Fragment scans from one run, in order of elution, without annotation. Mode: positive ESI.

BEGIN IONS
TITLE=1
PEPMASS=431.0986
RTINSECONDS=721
149.0218 5
150.1338 5
158.9622 18
186.0832 5
226.9511 100
227.9584 10
243.0703 6
307.1490 5
311.2921 6
315.1328 6
333.1604 7
343.1914 5
360.1854 5
362.9266 14
368.2424 5
371.1689 7
390.3732 8
428.2522 8
429.2560 8
429.2959 11
429.3275 12
429.4677 6
END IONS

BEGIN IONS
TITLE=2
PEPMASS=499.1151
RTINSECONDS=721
122.0984 8
136.1161 7
158.9631 36
163.1059 7
217.2052 7
226.9515 100
254.2892 7
285.0302 7
294.0112 8
296.3321 6
359.2118 7
362.9255 31
363.9332 8
364.9017 7
395.7297 7
455.3126 14
456.3334 7
496.3284 16
496.8494 9
497.2418 7
497.3154 7
497.3582 7
END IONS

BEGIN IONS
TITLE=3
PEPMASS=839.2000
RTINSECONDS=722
158.9646 19
173.0778 23
175.1247 17
226.9518 100
227.9563 14
353.2712 10
362.9292 28
410.0457 13
430.9194 25
436.9670 11
498.8971 20
504.9297 10
566.8882 46
613.4814 20
634.8679 34
702.8617 22
703.8718 13
770.8568 20
771.8430 10
775.5369 10
776.5422 10
837.2057 13
END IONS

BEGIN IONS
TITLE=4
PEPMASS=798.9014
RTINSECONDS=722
82.0879 7
107.0686 6
121.0850 6
136.1110 100
137.1113 9
158.9678 8
226.9498 33
294.9440 6
311.9376 7
463.2761 7
505.9362 6
529.8500 6
535.4565 6
558.6385 6
566.8814 8
596.9547 7
681.4653 6
735.1744 10
794.1412 8
795.4557 7
795.6053 7
796.5450 6
END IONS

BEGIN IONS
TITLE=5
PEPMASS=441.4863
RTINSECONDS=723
172.0079 29
195.0108 23
207.1264 27
243.2995 45
251.1323 34
283.2657 30
292.2088 35
299.1674 35
303.0721 26
315.1074 20
371.1643 62
395.3097 28
438.2279 18
438.2816 24
439.1898 20
439.2415 100
439.3275 24
439.4975 26
END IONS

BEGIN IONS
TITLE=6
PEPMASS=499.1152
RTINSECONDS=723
109.0975 9
150.9904 10
158.9632 20
179.1813 10
204.0881 11
218.1060 10
226.9510 100
226.9889 12
240.2647 10
333.1081 14
362.9225 24
363.9250 12
367.9288 9
427.2516 9
430.9190 16
455.3326 9
456.3196 21
496.3112 11
496.3463 10
496.5463 19
497.3241 19
497.5528 14
END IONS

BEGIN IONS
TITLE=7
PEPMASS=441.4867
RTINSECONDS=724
108.0836 72
199.1358 57
226.9497 54
261.1265 57
265.1802 54
271.9783 51
277.0846 59
299.1602 58
304.9971 61
307.1656 54
310.1612 57
314.1650 54
315.1638 51
371.1667 67
373.1907 51
419.2288 63
429.2686 68
438.5049 100
439.0395 67
439.2320 96
439.2900 84
439.5099 68
END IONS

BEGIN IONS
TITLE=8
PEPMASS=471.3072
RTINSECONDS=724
129.9819 43
131.9902 38
133.0552 41
136.1041 39
172.1131 89
173.1135 39
174.1112 72
209.9475 50
226.9437 36
265.9647 93
286.0401 38
329.1651 38
351.1979 42
365.0870 38
405.0642 39
438.2811 43
467.4878 36
468.5031 42
468.8179 44
469.2888 96
469.3959 100
469.4533 57
END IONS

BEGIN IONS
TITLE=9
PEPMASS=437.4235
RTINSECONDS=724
158.9624 44
167.0291 48
172.1226 54
184.8932 75
237.2149 58
252.8786 65
287.9660 51
296.0129 56
307.2284 46
320.8618 61
322.1532 51
329.2337 42
368.9710 54
369.2003 48
369.2413 52
371.1616 100
372.1624 71
377.2025 56
381.2202 63
434.2626 51
435.0881 49
435.2239 95
END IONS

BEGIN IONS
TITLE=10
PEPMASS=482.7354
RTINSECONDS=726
80.9543 12
172.1229 15
207.1666 12
210.9928 12
228.2437 18
229.2428 15
265.9718 15
268.2992 13
348.0364 16
349.1843 14
362.2156 14
362.9278 14
396.1411 14
399.2318 11
439.1570 14
439.2654 11
441.2977 100
442.2985 37
444.3129 12
480.2692 12
480.5119 57
480.8449 13
END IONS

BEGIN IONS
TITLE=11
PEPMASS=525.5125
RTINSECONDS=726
144.0962 27
184.9774 24
207.2153 24
211.1084 22
214.2478 28
235.2094 22
254.2953 23
287.9597 28
296.3284 24
308.3773 29
320.8659 33
347.0128 28
448.1500 32
464.5231 47
480.5074 72
488.4807 23
495.3055 24
522.3018 28
522.5944 100
523.3481 27
523.5605 40
523.6025 78
END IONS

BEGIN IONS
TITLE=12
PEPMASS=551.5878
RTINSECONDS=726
143.1068 33
155.0910 31
158.9714 47
240.2710 41
243.9409 36
254.1430 36
254.2890 35
265.9620 37
282.3135 59
283.3295 34
296.3319 31
297.2985 39
298.3423 33
299.3535 35
338.3688 34
430.9240 35
479.5457 36
481.2580 100
482.2901 41
493.5536 50
548.5688 31
549.4733 33
END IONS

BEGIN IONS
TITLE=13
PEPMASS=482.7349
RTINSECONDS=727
134.9996 24
198.2249 32
228.2289 29
241.1046 25
245.0752 27
250.0273 28
254.2780 45
255.2813 26
256.2625 50
257.2834 24
258.2769 57
287.1604 26
307.1944 28
324.3611 25
334.1480 25
347.2207 29
413.1822 26
441.2993 100
442.2970 76
443.3083 37
480.2762 26
480.5144 59
END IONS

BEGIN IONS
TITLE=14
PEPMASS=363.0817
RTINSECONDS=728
90.9758 6
123.9451 7
129.9842 10
141.9901 7
158.9634 58
159.9624 7
206.0596 7
226.9516 100
227.9486 5
247.1252 5
293.2196 5
294.9426 6
297.0923 5
301.1837 6
324.3640 5
345.1505 6
360.2208 5
361.1425 9
361.1783 7
361.2310 11
END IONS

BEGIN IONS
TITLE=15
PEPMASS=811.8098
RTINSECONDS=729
135.1010 9
150.1265 100
151.1290 22
200.9514 15
219.2091 9
226.9492 36
265.9623 26
270.9747 14
338.1378 9
353.2629 9
362.9237 13
430.9174 13
469.9189 12
519.2499 11
537.9996 9
555.2222 14
583.2555 30
584.2542 10
606.9061 9
673.8607 11
693.6713 11
809.7751 12
END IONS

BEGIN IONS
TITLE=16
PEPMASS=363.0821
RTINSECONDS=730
129.9843 5
158.9635 52
159.9684 7
226.9505 100
227.9498 9
228.9596 6
247.9174 6
294.9443 5
303.2315 6
322.9719 5
323.2330 5
347.1869 7
360.1812 7
360.2416 5
360.3614 6
361.0880 5
361.1566 13
361.2318 5
END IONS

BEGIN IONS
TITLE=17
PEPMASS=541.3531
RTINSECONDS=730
107.9679 70
120.9862 43
134.9979 74
158.9689 43
200.9469 55
226.9543 44
256.2597 44
269.1838 43
270.2785 42
270.9757 46
282.3101 75
283.0447 51
284.3484 51
343.2278 42
494.5240 59
505.0991 54
510.8342 47
538.3485 69
538.5922 100
539.1545 44
539.3262 71
539.5899 94
END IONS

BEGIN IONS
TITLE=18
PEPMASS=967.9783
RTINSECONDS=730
215.0493 20
226.9512 50
362.9351 35
428.2764 20
459.8925 20
507.1266 22
576.3682 20
595.2781 21
629.2470 63
630.2409 28
634.8836 20
688.2561 47
689.2578 71
690.2630 100
691.2593 24
796.4308 31
806.0031 20
936.3850 20
946.9594 28
964.5283 23
965.7044 23
965.7497 25
END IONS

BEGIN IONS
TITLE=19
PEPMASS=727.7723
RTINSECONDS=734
117.0899 16
120.9949 14
130.1568 14
135.0017 14
150.1297 17
165.0093 15
218.9266 15
226.9522 26
243.9393 15
252.8758 15
289.2474 13
321.8716 17
322.8897 14
474.9687 14
525.8998 14
548.6152 14
640.9558 15
682.0307 17
685.4388 100
686.4329 86
687.4461 24
723.5247 15
END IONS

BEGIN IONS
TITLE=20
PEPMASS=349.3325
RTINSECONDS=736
112.1148 45
114.8467 49
160.1312 44
226.9500 75
255.0413 41
263.1627 48
268.2935 46
329.1439 42
347.1201 96
347.1711 100
347.2079 58
347.2607 26
347.3095 36
END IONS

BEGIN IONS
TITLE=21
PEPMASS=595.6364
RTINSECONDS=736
158.9627 34
189.0886 33
213.1221 33
226.9500 100
265.9647 33
268.2986 63
282.3108 59
285.3053 37
298.1703 40
340.3808 47
385.1620 40
430.9197 65
459.1121 42
492.5437 83
525.2854 73
526.2815 55
558.8354 33
562.3778 37
587.4113 34
593.3633 41
593.6454 35
593.8373 35
END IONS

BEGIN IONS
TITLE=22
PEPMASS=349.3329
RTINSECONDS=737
107.0069 70
129.9823 45
160.1315 52
176.0818 60
195.1918 71
196.9720 46
197.2039 56
200.9571 52
265.9624 51
281.2774 72
306.1110 49
347.1340 49
347.1689 74
347.2282 44
347.2625 100
END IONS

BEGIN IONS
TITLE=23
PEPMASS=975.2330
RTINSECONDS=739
153.1598 9
160.9686 8
197.9731 8
226.8936 10
226.9533 100
243.9399 8
265.9626 9
362.9265 22
406.9634 9
430.9167 16
432.9304 9
512.3431 9
566.8899 10
702.8638 16
703.8557 8
770.8507 11
838.8346 15
839.5026 8
872.8470 15
903.5997 8
906.8038 9
950.0256 8
END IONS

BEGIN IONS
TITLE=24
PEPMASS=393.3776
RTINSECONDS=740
135.0018 38
149.0240 40
158.9623 74
160.9682 39
203.1343 40
226.9600 36
256.9681 65
257.0725 71
263.1208 35
305.1654 39
315.1396 37
323.0435 39
325.2105 42
326.0686 44
337.1182 46
349.1842 44
360.3398 43
361.3073 49
391.1813 34
391.2157 100
391.2446 47
END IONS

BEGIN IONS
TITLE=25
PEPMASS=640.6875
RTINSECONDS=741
108.0785 31
137.0111 31
158.9633 59
226.9530 100
243.9420 32
265.9619 36
283.2652 58
284.2713 45
310.3236 36
375.3082 32
379.2926 43
393.0583 39
415.2751 37
430.9300 40
482.5697 31
501.9428 34
507.8080 41
508.1622 31
569.2963 34
606.4022 31
637.3887 53
638.6081 58
END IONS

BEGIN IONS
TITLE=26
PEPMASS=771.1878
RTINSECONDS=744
108.0806 19
158.9624 35
226.9500 100
227.9526 11
247.1462 7
273.7917 10
327.2267 8
362.9273 38
363.9265 9
430.9138 53
431.9275 9
459.2251 9
498.9011 62
499.9057 15
501.3165 8
518.2104 8
566.8878 58
634.8741 45
648.7079 9
702.8606 15
703.8787 9
767.5983 11
END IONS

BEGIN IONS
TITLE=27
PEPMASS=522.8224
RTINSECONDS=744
150.1256 37
216.9225 35
226.9528 58
236.0573 39
260.1043 42
282.1171 36
286.3098 35
288.1508 42
348.3577 47
388.8378 39
430.9177 39
455.3121 100
456.3134 61
456.8704 40
464.5195 60
478.5331 41
519.5594 52
520.2914 39
520.3320 52
520.8407 36
521.1813 36
521.3096 63
END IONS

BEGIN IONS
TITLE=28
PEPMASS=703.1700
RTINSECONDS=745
57.9107 11
90.9773 11
158.9637 31
191.1450 10
218.9283 9
226.9510 100
295.0096 9
315.9153 11
342.2094 9
362.9276 39
430.9142 55
450.4922 10
495.2661 12
498.9069 27
500.8997 11
566.8973 20
667.4019 9
700.0021 9
700.7813 10
701.4032 18
701.5835 14
701.6454 9
END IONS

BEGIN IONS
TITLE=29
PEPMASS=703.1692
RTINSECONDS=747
122.0954 11
158.9633 52
218.9209 9
226.9511 100
227.9602 22
265.9702 11
286.0469 9
311.1348 11
357.1497 9
362.9260 64
388.9489 10
430.9119 81
430.9792 9
431.2230 10
431.9198 14
432.9226 12
498.8988 27
566.8967 14
634.8743 12
701.3886 15
701.4332 17
701.6506 9
END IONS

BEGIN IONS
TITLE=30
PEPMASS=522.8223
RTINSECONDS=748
150.1247 61
240.2727 81
241.0999 63
241.2698 97
253.8752 72
265.9475 66
270.9842 60
282.3174 60
317.9022 63
386.1836 70
388.8458 100
401.0403 63
455.3087 85
456.3173 72
456.8571 66
464.5283 67
478.5326 63
485.7934 73
493.5595 64
504.3274 70
519.3362 61
521.2988 99
END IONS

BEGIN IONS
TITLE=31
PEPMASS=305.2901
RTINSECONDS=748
129.9811 53
212.2328 58
303.0997 32
303.1428 53
303.1773 100
END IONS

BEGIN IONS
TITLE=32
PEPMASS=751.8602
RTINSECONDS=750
130.1625 54
151.0332 43
158.9633 34
160.9668 38
177.1588 37
197.9989 35
213.9489 43
226.9519 57
237.2193 35
255.9742 36
261.1922 35
265.9565 35
285.2391 35
301.0054 35
320.8666 35
344.9928 39
446.8876 35
495.3115 35
497.3146 40
709.3717 100
721.4918 35
749.9844 35
END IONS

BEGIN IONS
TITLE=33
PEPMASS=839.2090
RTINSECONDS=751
159.0320 26
227.0507 100
233.0475 4
295.0669 4
296.0671 5
363.0851 30
431.1003 23
433.1131 8
441.4959 4
499.1217 7
567.1392 25
567.2021 4
568.1483 8
583.5154 5
584.1998 5
635.1561 12
635.2731 4
636.1480 4
703.1736 31
704.1779 5
705.2333 4
839.2133 5
END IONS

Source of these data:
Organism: Cyanobacteria
MS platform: maXis
Study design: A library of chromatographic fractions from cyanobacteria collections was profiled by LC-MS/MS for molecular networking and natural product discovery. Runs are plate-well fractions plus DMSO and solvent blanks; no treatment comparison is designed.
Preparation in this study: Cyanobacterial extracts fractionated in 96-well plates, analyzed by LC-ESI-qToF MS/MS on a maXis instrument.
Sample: method: LC-ESI-qToF MS/MS, maXis
Data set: Cyanobacteria
MassIVE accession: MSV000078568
